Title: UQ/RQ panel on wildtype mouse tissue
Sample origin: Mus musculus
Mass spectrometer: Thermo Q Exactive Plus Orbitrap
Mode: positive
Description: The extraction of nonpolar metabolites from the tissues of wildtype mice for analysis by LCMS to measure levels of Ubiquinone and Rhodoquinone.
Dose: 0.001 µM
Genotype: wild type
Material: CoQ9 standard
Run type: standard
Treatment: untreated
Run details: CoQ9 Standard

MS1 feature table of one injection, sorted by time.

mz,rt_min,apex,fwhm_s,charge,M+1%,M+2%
704.5,8.41,1.0e4,3,-,-,-
668.6,8.42,3.2e4,1,-,-,-
628.5,8.42,2.4e4,4,-,-,-
877.7,8.42,1.2e4,1,-,-,-
706.5,8.42,9.5e3,3,-,-,-
973.7,8.42,9.4e3,6,-,-,-
680.5,8.43,7.1e4,12,-,-,-
884.7,8.43,6.1e4,207,-,-,-
865.7,8.43,5.9e4,121,-,-,-
905.7,8.43,5.7e4,75,1,15,-
613.6,8.43,5.4e4,2,-,-,-
610.6,8.43,3.4e4,1,1,43,-
625.4,8.43,3.3e4,76,1,23,-
857.7,8.43,2.8e4,1,1,68,-
903.7,8.43,2.5e4,3,-,-,-
629.5,8.43,2.0e4,4,-,-,-
835.6,8.43,1.8e4,7,-,-,-
773.6,8.43,1.7e4,1,-,-,-
815.6,8.43,1.6e4,5,-,-,-
659.5,8.43,1.5e4,1,-,-,-
829.6,8.43,1.3e4,3,-,-,-
847.6,8.43,1.3e4,4,1,61,-
845.6,8.43,1.1e4,1,-,-,-
627.5,8.43,1.1e4,2,-,-,-
639.6,8.43,1.0e4,2,-,-,-
962.8,8.43,1.0e4,4,-,-,-
730.7,8.43,9.9e3,2,-,-,-
834.6,8.43,9.1e3,9,-,-,-
931.7,8.43,5.7e4,29,-,-,-
630.6,8.43,4.2e4,27,-,-,-
927.7,8.43,3.5e4,81,-,-,-
940.7,8.43,3.4e4,45,-,-,-
787.6,8.43,3.2e4,24,-,-,-
841.7,8.43,2.8e4,14,-,-,-
856.7,8.43,1.9e4,3,-,-,-
646.8,8.43,1.9e4,3,-,-,-
851.6,8.43,1.5e4,1,-,-,-
618.6,8.43,1.5e4,1,-,-,-
803.6,8.43,1.4e4,2,-,-,-
900.7,8.43,1.3e4,5,-,-,-
